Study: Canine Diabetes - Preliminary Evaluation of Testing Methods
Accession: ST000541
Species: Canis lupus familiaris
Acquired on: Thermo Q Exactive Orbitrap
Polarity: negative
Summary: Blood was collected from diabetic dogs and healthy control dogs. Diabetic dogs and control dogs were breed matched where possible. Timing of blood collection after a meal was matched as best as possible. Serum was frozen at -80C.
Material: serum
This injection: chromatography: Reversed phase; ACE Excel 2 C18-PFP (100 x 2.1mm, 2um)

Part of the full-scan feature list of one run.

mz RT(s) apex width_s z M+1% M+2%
327.1230 57 2.3e5 2 - - -
348.0594 57 2.0e5 4 - - -
263.0043 57 2.0e5 3 - - -
362.0704 57 2.0e5 4 - - -
175.0247 57 1.7e5 3 - - -
219.0145 57 1.6e5 3 - - -
368.0834 57 1.6e5 4 1 15 -
274.0908 57 1.6e5 4 - - -
247.0630 57 1.2e5 4 - - -
248.1138 57 1.2e5 4 - - -
111.0087 57 1.1e5 5 - - -
237.0251 57 8.7e4 3 - - -
509.1664 57 7.2e4 3 - - -
318.0803 57 6.9e4 4 - - -
79.9564 57 6.5e4 3 - - -
336.0612 57 6.2e4 3 - - -
264.0617 57 6.0e4 4 - - -
368.1192 57 5.9e4 4 - - -
384.1140 57 5.7e4 3 - - -
294.1195 57 3.8e4 3 - - -
194.0491 58 3.3e5 3 - - -
334.1982 58 3.0e5 3 - - -
151.0070 58 2.1e5 5 - - -
231.0122 58 1.0e5 6 - - -
277.9950 58 9.8e4 5 - - -
211.0665 58 7.5e4 3 - - -
217.0460 58 6.4e4 5 - - -
468.0307 58 6.4e4 4 - - -
234.0055 58 6.2e4 5 - - -
263.0883 58 5.5e4 3 - - -
125.0356 58 5.0e4 5 - - -
306.0278 58 4.7e4 3 - - -
130.0509 58 4.0e4 6 - - -
171.0775 58 3.7e4 5 - - -
305.0124 58 3.6e4 3 - - -
370.0428 58 3.5e4 4 - - -
174.0900 58 3.5e4 3 - - -
102.0195 59 3.2e5 5 - - -
241.0806 59 3.1e5 4 1 7 -
307.0534 59 1.4e5 3 - - -
231.0516 59 1.2e5 3 - - -
285.0705 59 1.1e5 3 - - -
188.0020 59 1.1e5 3 - - -
154.9961 59 8.7e4 7 - - -
217.0828 59 5.5e4 4 - - -
233.0485 59 5.4e4 3 - - -
303.0510 59 5.2e4 3 - - -
198.9858 59 4.0e4 9 - - -
214.0697 59 3.8e4 6 - - -
73.0289 59 3.6e4 14 - - -
124.0074 60 2.2e5 4 - - -
187.0225 60 1.9e5 6 - - -
253.0343 60 7.7e4 3 - - -
188.0675 60 7.5e4 3 - - -
155.0020 60 7.4e4 6 - - -
189.0042 60 6.9e4 4 - - -
280.1035 60 5.6e4 3 - - -
278.0627 60 5.3e4 3 - - -
248.9927 60 4.7e4 5 - - -
193.0715 60 4.2e4 3 - - -
308.0051 60 3.9e4 3 - - -
216.9664 60 3.6e4 9 - - -
183.8482 60 1.2e5 4 - - -
185.8452 60 9.3e4 4 - - -
220.8141 60 9.2e4 3 - - -
217.0159 60 5.4e4 6 - - -
201.1357 61 3.7e5 4 - - -
197.8079 61 3.3e5 6 - - -
201.0264 61 2.8e5 3 - - -
256.9907 61 2.8e5 4 - - -
195.8109 61 2.7e5 6 - - -
291.0216 61 2.3e5 3 - - -
118.0509 61 2.2e5 3 - - -
115.0148 61 2.2e5 4 - - -
158.0206 61 2.1e5 3 - - -
164.9474 61 1.6e5 13 - - -
199.8050 61 1.4e5 6 - - -
100.9879 61 1.4e5 13 - - -
135.9710 61 1.2e5 3 - - -
180.8997 61 6.5e4 17 - - -
112.0405 61 5.9e4 10 - - -
231.9781 61 5.7e4 11 - - -
231.9415 61 4.8e4 3 - - -
178.9775 61 4.3e4 12 - - -
239.0771 62 3.1e5 3 - - -
190.0721 62 1.6e5 3 - - -
146.9386 62 1.3e5 11 - - -
204.9795 62 1.2e5 11 - - -
229.0481 62 9.1e4 3 - - -
112.9372 62 7.2e4 4 - - -
171.0412 62 6.4e4 4 - - -
257.8190 62 6.4e4 6 - - -
237.0617 62 6.2e4 4 - - -
344.8796 62 4.7e4 13 - - -
214.9501 62 4.4e4 11 - - -
160.9177 62 3.9e4 11 - - -
176.9615 62 3.5e4 12 - - -
188.0927 62 3.4e4 3 - - -
180.9125 62 3.4e4 10 - - -
144.9777 62 3.3e4 12 - - -
